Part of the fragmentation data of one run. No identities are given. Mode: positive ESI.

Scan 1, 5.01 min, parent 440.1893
423.168 203
422.120 350
405.154 411
405.112 139
387.187 126
387.139 190
378.132 999
377.161 159
377.115 123
359.147 236
347.114 247
345.133 164
341.137 108
332.089 318
313.142 119
299.127 120
285.111 112
257.116 111

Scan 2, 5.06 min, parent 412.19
395.175 400
395.122 311
377.158 999
377.120 421
359.147 600
349.164 281
349.126 254
331.152 404
331.116 209
317.137 212
313.142 292
299.126 246
289.105 180
285.147 175
271.132 176
271.097 182
257.116 182
215.106 168

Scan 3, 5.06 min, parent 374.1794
339.142 999
339.105 534
325.126 533
321.132 757
311.110 368
307.116 768
293.137 552
289.105 343
279.121 682
261.111 712
245.116 867
243.100 386
233.116 411
219.101 344
215.105 347
201.090 349
191.105 444
173.095 862

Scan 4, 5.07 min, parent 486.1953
451.160 999
437.141 403
433.142 671
423.163 352
405.152 628
391.138 444
373.125 563
359.111 360
327.122 330
313.105 333
285.110 425
213.090 320
191.069 339
189.090 323
167.069 406
163.075 382
151.075 341
109.064 354

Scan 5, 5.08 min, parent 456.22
439.157 301
421.144 999
407.132 312
403.175 384
403.129 561
393.154 397
389.121 396
375.140 447
361.127 453
357.130 255
343.116 371
333.132 305
329.137 236
315.121 342
301.105 278
287.126 265
273.111 243
255.101 244

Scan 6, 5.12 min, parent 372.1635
355.137 636
337.163 368
337.126 824
323.111 277
319.153 320
319.116 220
309.132 999
305.100 208
295.116 227
291.121 254
277.105 427
259.096 201
249.111 304
231.101 253
221.116 189
151.111 214
133.101 303
107.085 274

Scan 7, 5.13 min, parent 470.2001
453.182 539
435.167 999
435.119 385
417.150 963
403.139 457
399.137 355
389.158 699
375.182 503
375.143 438
371.146 453
361.126 366
357.132 558
329.136 352
315.121 481
311.125 460
283.131 369
269.116 403
201.090 344

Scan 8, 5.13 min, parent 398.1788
398.183 276
381.153 696
363.180 315
363.142 999
349.127 305
345.169 331
345.132 492
335.147 529
321.132 229
317.137 540
303.121 411
299.126 219
289.142 240
285.111 289
275.126 318
271.131 293
257.116 266
243.101 240

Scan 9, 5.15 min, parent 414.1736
397.146 403
379.176 398
379.137 999
365.121 312
361.163 477
361.126 368
351.142 451
347.111 342
337.127 267
333.167 258
333.131 451
319.152 246
319.116 400
305.136 245
301.142 247
301.105 280
291.121 231
273.111 308

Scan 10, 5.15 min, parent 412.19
395.169 451
395.130 351
377.158 999
377.120 476
363.144 224
359.147 568
349.164 261
349.126 373
331.152 535
331.116 240
317.137 343
317.100 281
313.142 347
303.121 222
299.126 317
271.131 283
257.115 221
253.123 213

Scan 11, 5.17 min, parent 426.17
409.141 519
391.176 460
391.136 999
377.119 229
373.164 413
373.125 363
363.142 509
345.169 294
345.132 537
331.116 361
317.137 266
313.105 272
303.121 292
299.126 290
285.111 342
271.131 231
257.117 245
215.106 231

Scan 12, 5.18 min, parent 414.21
397.147 573
379.175 490
379.137 999
365.121 356
361.163 516
361.126 421
351.142 499
347.111 397
333.168 261
333.131 483
319.152 266
319.116 453
315.121 260
301.141 324
301.105 359
291.121 279
287.126 301
273.111 339

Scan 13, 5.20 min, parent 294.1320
294.132 999
276.123 40
262.107 43
234.112 30
216.100 48
193.085 36
188.105 45
177.090 37
175.075 161
173.095 64
154.086 46
149.096 34
147.080 159
145.100 97
136.112 44
135.080 46
119.085 89
91.054 36

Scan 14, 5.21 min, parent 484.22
467.151 380
449.183 640
449.130 999
431.174 963
431.124 399
421.144 506
417.163 424
403.180 515
399.142 371
389.117 419
385.165 395
371.148 559
357.132 372
329.136 462
325.141 416
315.120 442
297.110 452
189.090 369

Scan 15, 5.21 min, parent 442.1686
425.135 492
407.169 999
407.130 819
389.160 765
389.113 414
379.136 540
375.146 454
375.100 414
361.166 531
361.124 586
357.132 403
347.148 602
347.111 555
329.136 531
315.121 419
301.141 477
287.126 448
283.131 389

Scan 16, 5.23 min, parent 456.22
439.159 405
421.145 999
407.133 265
403.182 367
403.130 451
393.155 405
389.119 354
375.140 334
361.127 436
357.131 285
343.116 341
333.132 256
329.137 267
315.121 370
287.126 283
273.111 246
271.132 230
255.101 227

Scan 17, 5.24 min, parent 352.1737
352.175 999
335.148 218
334.165 338
320.148 511
317.137 186
302.137 580
292.153 263
289.143 78
274.142 957
271.130 76
247.085 91
243.125 102
232.095 169
228.101 90
226.121 119
222.111 83
168.065 84
154.049 344

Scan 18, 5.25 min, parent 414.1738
397.147 573
379.175 461
379.137 999
365.120 322
361.163 492
361.125 402
351.142 546
347.111 336
337.126 305
333.131 481
319.153 293
319.116 426
315.157 262
305.137 255
301.141 284
301.105 285
291.121 341
273.111 380

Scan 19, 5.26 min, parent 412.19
395.170 509
395.130 445
377.158 999
377.120 599
363.144 262
359.147 608
349.164 394
349.126 422
345.133 290
331.152 421
317.137 424
317.100 299
313.142 306
303.121 257
299.126 429
289.142 242
271.131 347
257.116 278

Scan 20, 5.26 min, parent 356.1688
339.142 165
321.168 98
321.132 408
303.121 111
293.137 88
275.126 112
261.111 414
243.101 89
235.132 223
233.116 274
219.101 312
217.122 999
215.106 283
205.121 91
189.127 160
187.111 375
173.095 121
171.116 104

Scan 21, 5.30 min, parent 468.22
451.152 660
433.187 841
433.137 999
415.181 706
415.136 608
405.149 542
387.181 446
387.139 756
373.164 388
373.124 432
359.148 393
355.153 537
355.116 391
341.136 396
327.122 455
313.141 393
299.126 451
283.132 386

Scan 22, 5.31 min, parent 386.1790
369.154 410
351.179 250
351.142 999
351.105 226
337.127 333
333.168 289
333.131 471
323.147 441
319.116 398
309.131 298
305.136 526
291.121 439
273.111 322
263.127 233
259.096 214
245.117 307
231.100 279
217.121 212

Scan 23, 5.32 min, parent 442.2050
425.135 377
407.176 999
407.130 690
389.160 680
389.111 400
379.134 450
375.144 362
361.163 559
357.132 314
347.147 375
347.114 359
343.153 356
329.137 493
315.121 356
311.126 355
301.142 441
301.105 420
269.116 312

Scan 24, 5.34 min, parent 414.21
397.146 185
386.122 356
379.175 166
379.137 310
368.111 999
365.122 112
361.163 171
361.126 133
353.088 268
352.080 522
351.142 175
333.168 115
333.131 166
324.085 330
319.116 147
301.142 105
287.126 103
273.111 144

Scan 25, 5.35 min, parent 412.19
395.170 439
395.130 316
377.158 999
377.119 358
359.147 550
349.163 301
349.127 238
345.132 227
331.152 379
331.116 200
317.137 409
317.100 211
313.141 219
299.126 340
285.111 201
271.131 240
271.098 187
257.117 229

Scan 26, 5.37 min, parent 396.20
379.175 601
379.137 708
361.163 999
361.126 919
343.153 639
343.116 312
333.169 325
333.131 447
319.116 291
315.157 558
315.121 344
301.142 428
301.105 283
297.147 327
287.126 317
283.132 373
259.131 277
227.106 285

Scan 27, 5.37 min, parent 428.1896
411.166 420
393.153 999
379.138 336
375.184 260
375.141 567
365.159 479
361.127 471
347.148 539
333.132 475
329.137 283
319.153 253
319.116 251
315.121 442
305.137 252
301.141 289
287.126 367
273.111 262
245.116 265

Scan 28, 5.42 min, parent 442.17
425.181 361
425.131 339
407.168 974
407.130 905
393.110 359
389.159 999
379.134 524
375.146 389
361.163 494
361.126 454
347.148 491
347.111 450
343.153 423
329.137 495
319.116 341
301.141 363
287.126 363
283.131 340

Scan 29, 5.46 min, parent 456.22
439.155 593
421.187 744
421.140 999
407.129 421
403.180 703
403.136 533
393.152 534
389.166 372
389.118 533
375.182 393
375.142 728
361.126 621
357.169 371
329.137 465
315.121 543
301.105 448
297.110 374
287.127 392

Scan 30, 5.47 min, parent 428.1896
411.167 438
393.152 999
379.138 347
375.142 520
365.158 443
361.127 338
351.143 272
347.148 429
333.131 492
329.137 255
315.121 352
305.136 307
301.142 259
301.105 234
287.126 319
273.111 305
269.115 271
259.131 239

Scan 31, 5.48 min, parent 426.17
409.142 721
391.175 877
391.136 999
377.120 368
373.163 607
373.125 379
363.142 718
349.127 341
345.169 363
345.132 406
331.152 392
331.116 552
317.137 322
313.142 370
303.121 327
285.111 376
257.115 305
215.106 294

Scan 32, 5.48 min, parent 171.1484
171.148 999
89.071 719
83.085 117

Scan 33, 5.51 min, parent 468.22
451.149 543
433.188 649
433.137 999
415.177 699
405.150 535
387.186 448
387.137 472
373.165 435
373.125 501
359.148 374
355.150 397
355.119 358
341.136 359
327.152 351
327.122 355
309.147 329
285.111 372
175.074 360

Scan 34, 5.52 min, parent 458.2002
423.169 999
423.121 488
405.150 881
395.176 478
391.138 787
377.159 701
377.115 452
373.126 437
363.142 791
359.148 435
345.132 886
317.137 419
303.121 490
299.126 480
289.141 434
285.110 474
271.131 413
257.116 568

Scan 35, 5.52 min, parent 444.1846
427.159 390
409.186 427
409.143 999
395.132 590
391.181 468
391.132 625
381.154 476
377.119 708
363.142 618
349.127 834
345.132 350
335.110 379
331.153 426
331.115 602
317.137 370
317.100 406
303.121 542
289.106 401

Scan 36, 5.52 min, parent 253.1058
253.106 529
235.168 43
235.132 31
221.080 999
203.069 36
193.121 21
193.085 82
181.049 49
177.127 48
175.111 28
175.075 118
165.091 50
151.075 31
147.080 102
135.043 36
126.127 74
121.101 24
119.085 56

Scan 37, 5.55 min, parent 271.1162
271.112 22
253.105 74
221.080 89
211.095 999
196.072 216
193.085 250
183.101 23
181.085 57
180.077 23
179.069 248
169.085 27
168.077 67
167.070 109
151.075 237
150.067 27
136.051 25
123.079 21

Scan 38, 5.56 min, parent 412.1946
395.174 557
395.130 280
377.158 999
377.120 346
363.143 251
359.147 488
349.163 366
349.126 223
345.132 267
335.147 213
331.152 439
331.116 212
317.137 391
313.142 261
303.158 226
299.126 296
271.132 263
257.117 280

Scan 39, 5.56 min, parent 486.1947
451.155 999
433.195 557
433.134 470
423.162 433
419.128 581
405.151 539
391.135 476
373.125 465
363.142 383
345.132 397
327.121 398
303.121 431
299.126 430
285.111 459
215.106 404
181.085 393
149.095 378
109.064 453

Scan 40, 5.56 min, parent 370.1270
370.126 250
353.158 71
353.121 35
352.116 999
337.093 212
336.085 283
335.147 127
335.110 39
322.069 49
317.137 50
308.090 180
307.152 51
289.142 56
275.126 55
257.117 33
229.121 35
215.106 33
117.054 41

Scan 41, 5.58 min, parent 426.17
409.187 303
409.143 884
391.175 822
391.136 999
377.117 347
373.163 622
373.125 358
363.181 291
363.142 648
349.126 308
345.169 468
345.132 456
331.152 382
331.116 391
317.137 318
313.141 417
303.121 407
285.110 327

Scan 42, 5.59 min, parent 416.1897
381.154 999
381.107 417
367.138 450
363.180 420
363.142 901
353.158 462
349.126 651
335.147 617
331.116 493
321.132 684
303.121 685
289.106 447
275.126 499
261.110 401
257.116 478
215.106 395
173.095 428
172.038 434

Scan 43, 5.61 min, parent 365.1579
365.157 999
347.184 234
347.147 608
333.132 245
329.137 303
315.120 206
305.137 276
301.141 224
287.126 424
273.111 234
269.116 287
259.132 259
245.115 273
241.121 410
227.106 232
217.085 207
213.127 237
199.111 206

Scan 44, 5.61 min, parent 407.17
407.167 999
389.197 173
389.156 356
375.142 183
371.144 234
361.163 186
343.153 254
329.137 238
315.121 168
311.126 289
297.110 176
287.127 189
283.132 259
269.116 190
265.121 182
241.121 172
175.075 175
109.064 169

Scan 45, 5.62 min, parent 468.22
451.148 558
433.196 839
433.135 999
419.130 322
415.178 785
415.132 351
405.147 408
397.160 369
387.184 556
387.133 365
373.168 419
373.123 378
369.166 351
355.152 436
345.132 353
327.158 349
327.120 457
299.127 358

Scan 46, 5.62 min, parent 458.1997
423.168 999
423.121 467
409.152 427
405.191 398
405.148 725
391.138 680
377.159 604
363.144 554
359.147 433
349.126 366
345.132 638
321.131 383
317.137 418
303.121 375
299.126 426
257.116 372
109.064 371
103.038 378

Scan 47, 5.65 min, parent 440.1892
423.165 596
405.192 444
405.149 999
391.136 350
387.185 468
387.137 536
377.158 510
373.125 327
363.142 320
359.147 500
345.132 614
341.137 249
331.152 302
327.158 292
327.121 380
317.137 286
299.126 442
257.117 258

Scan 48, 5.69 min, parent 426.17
409.186 399
409.141 711
391.174 999
391.136 919
377.118 372
373.163 652
363.180 346
363.142 550
345.169 589
345.131 443
331.153 480
331.116 494
313.142 489
313.105 392
303.121 398
299.126 359
285.147 412
285.111 392

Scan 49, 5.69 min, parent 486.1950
451.151 999
433.186 408
433.135 444
423.164 349
405.150 555
391.134 629
373.124 547
345.131 384
327.121 434
313.141 363
239.140 356
175.075 339
165.054 380
163.075 350
147.080 339
125.059 342
123.080 356
109.064 401

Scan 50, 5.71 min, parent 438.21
421.186 464
421.136 449
403.178 999
403.134 541
385.163 520
375.182 242
375.140 402
357.169 376
357.131 273
343.153 350
343.115 277
339.157 241
329.136 235
315.157 246
283.131 265
255.136 264
241.121 236
163.074 240

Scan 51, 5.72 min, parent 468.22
451.150 437
433.194 999
433.143 823
415.175 744
405.145 428
401.166 414
387.183 387
387.136 393
373.166 559
373.125 585
359.147 509
355.153 561
345.132 457
327.158 401
327.120 447
313.141 402
309.146 417
285.110 394

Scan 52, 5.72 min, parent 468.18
451.148 460
433.195 999
433.145 985
419.127 423
415.178 789
415.133 419
405.149 646
401.166 460
387.182 639
387.136 409
373.165 510
373.126 564
369.169 403
355.153 525
327.121 438
299.126 378
295.131 483
287.126 413

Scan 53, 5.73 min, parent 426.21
409.187 312
409.142 726
391.174 999
391.136 894
377.119 317
373.163 570
363.142 451
359.149 328
345.169 490
345.131 370
331.153 400
331.115 454
317.137 300
313.141 407
313.105 316
299.126 319
285.111 305
257.116 332

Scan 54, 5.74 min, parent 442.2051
425.181 316
425.130 320
407.172 999
407.129 459
393.158 473
389.157 677
379.179 332
379.133 424
375.142 562
361.163 508
347.148 514
347.110 373
343.153 363
333.131 321
329.137 452
301.141 323
287.126 344
273.110 330

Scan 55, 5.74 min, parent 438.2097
423.163 585
405.192 448
405.148 999
391.137 345
387.184 433
387.136 428
377.158 493
373.125 315
363.142 284
359.185 322
359.147 459
345.132 532
327.121 352
317.137 333
313.142 283
303.121 271
299.126 384
257.116 288

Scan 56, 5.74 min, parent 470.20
453.178 399
435.162 999
417.192 371
417.146 721
407.171 495
403.134 540
389.158 678
385.124 417
375.142 571
357.131 601
347.147 351
343.151 366
333.132 350
329.136 559
315.121 397
283.130 368
189.090 372
177.091 352

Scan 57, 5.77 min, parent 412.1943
395.172 697
395.129 265
377.158 999
377.120 400
363.143 356
359.185 268
359.147 607
349.164 442
349.126 512
345.132 379
335.147 297
331.153 556
331.115 366
317.137 529
299.126 383
289.141 286
271.131 301
257.116 366

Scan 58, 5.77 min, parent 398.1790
381.153 723
363.180 563
363.142 999
349.127 295
345.169 361
345.132 409
335.147 529
331.116 327
317.173 268
317.137 431
303.157 258
303.121 419
289.142 276
285.147 259
285.110 270
275.126 257
257.116 311
165.054 900

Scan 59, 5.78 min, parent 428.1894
411.166 444
393.191 304
393.151 999
379.137 489
375.180 436
375.142 480
365.158 392
361.126 438
347.148 520
333.132 544
329.137 292
315.121 401
305.137 284
301.142 293
287.126 407
273.111 355
269.116 294
241.122 272

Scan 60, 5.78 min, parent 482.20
465.171 389
447.207 422
447.155 999
433.144 431
429.194 350
429.143 623
419.168 542
415.133 400
401.155 427
387.140 501
383.185 352
369.169 362
369.131 397
355.152 394
341.137 396
327.121 327
135.080 361
109.064 387

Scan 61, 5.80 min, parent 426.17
409.187 421
409.140 696
391.175 947
391.136 999
377.117 370
373.164 549
373.125 407
363.181 373
363.141 499
349.126 341
345.169 487
345.132 361
331.153 471
331.115 478
317.137 348
313.142 452
303.121 326
285.116 328

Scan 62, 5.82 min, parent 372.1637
355.137 220
337.163 357
337.126 588
319.153 209
319.116 130
309.132 999
305.100 131
295.116 140
291.157 129
291.121 302
277.142 135
277.106 169
273.111 399
263.126 266
259.132 138
245.116 461
217.121 389
201.127 176

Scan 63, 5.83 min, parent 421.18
403.176 999
357.167 527
343.153 528
329.137 441
325.142 440
297.146 561
283.131 515
255.100 487
227.106 471
213.090 460
211.111 429
199.111 446
175.075 524
163.075 496
135.080 507
123.080 495
119.085 529
109.064 473

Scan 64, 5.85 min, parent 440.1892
425.188 410
407.172 999
407.129 489
393.155 454
389.156 687
379.180 371
379.132 416
375.145 432
361.165 556
361.122 348
347.147 637
347.111 348
333.132 347
329.136 520
319.116 382
315.120 325
301.142 444
287.126 386

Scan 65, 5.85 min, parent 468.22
451.147 45
433.192 99
433.142 59
421.247 999
415.176 71
405.143 42
401.164 37
387.183 42
387.135 40
373.165 41
373.123 38
369.169 36
355.153 46
352.189 103
345.132 39
341.137 35
327.121 37
296.128 38

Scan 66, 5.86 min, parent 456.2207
439.153 614
421.196 837
421.137 999
407.126 423
403.178 821
403.135 462
393.149 426
389.165 439
389.115 457
375.182 481
375.138 454
361.164 408
361.125 622
343.152 541
343.115 448
333.132 429
315.121 396
257.115 395

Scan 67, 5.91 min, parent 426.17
409.186 477
409.139 716
391.174 947
391.136 999
377.163 446
377.117 430
373.164 621
363.180 424
363.140 653
359.149 453
345.169 514
345.131 432
331.152 524
331.116 678
313.142 611
303.121 439
285.147 420
285.111 416

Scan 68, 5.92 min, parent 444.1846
409.187 443
409.144 999
395.129 566
391.179 532
391.129 420
377.163 458
377.116 500
363.140 542
359.147 461
349.164 435
349.126 762
331.152 426
331.116 527
321.132 421
317.137 512
303.121 438
289.105 513
271.133 407

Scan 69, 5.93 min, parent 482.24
465.170 513
447.205 637
447.153 999
433.149 334
429.194 345
429.142 621
419.169 400
415.137 385
401.152 616
387.142 490
383.143 425
373.164 400
355.153 394
341.137 464
327.121 433
163.075 366
117.054 459
109.064 459

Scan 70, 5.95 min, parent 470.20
453.177 521
435.206 430
435.158 999
421.150 466
417.198 495
417.143 521
407.170 548
403.133 396
389.156 588
375.142 595
357.170 394
357.130 552
347.148 404
343.155 345
315.120 386
269.116 361
189.090 343
109.065 377

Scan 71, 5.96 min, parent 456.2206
439.150 691
421.195 999
421.137 940
407.124 550
403.176 748
393.151 544
389.162 587
375.184 546
375.139 581
361.165 544
361.125 551
347.148 557
343.153 631
343.116 489
315.121 655
301.142 458
301.105 503
287.126 469

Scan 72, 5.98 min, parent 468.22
451.156 446
433.192 999
433.143 657
415.173 774
405.148 475
401.163 460
391.133 385
387.183 620
387.135 384
373.166 419
373.125 460
355.153 514
355.115 371
352.153 522
327.157 422
313.142 348
231.101 366
175.075 407

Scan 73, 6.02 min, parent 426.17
409.185 416
409.138 518
391.174 999
391.135 709
377.161 372
377.116 321
373.164 546
363.180 378
363.140 447
359.146 299
345.169 498
331.152 439
331.115 397
327.158 307
317.137 379
313.142 460
299.126 306
285.110 300

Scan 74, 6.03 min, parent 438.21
421.193 636
421.144 403
403.178 999
403.135 621
389.164 319
385.164 699
375.182 290
375.139 423
357.169 467
357.131 287
343.153 498
343.116 336
325.142 348
315.157 310
311.126 321
297.147 397
287.126 277
283.131 325

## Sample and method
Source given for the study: environmental samples
Acquired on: Q Exactive
Sample: extract: solid phase extraction (PPL), methanol; method: C18 reverse phase, positive mode, Q Exactive; setting: Amazon rain-forest soil; material: soil dissolved organic matter
Data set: Soil DOM
Tags: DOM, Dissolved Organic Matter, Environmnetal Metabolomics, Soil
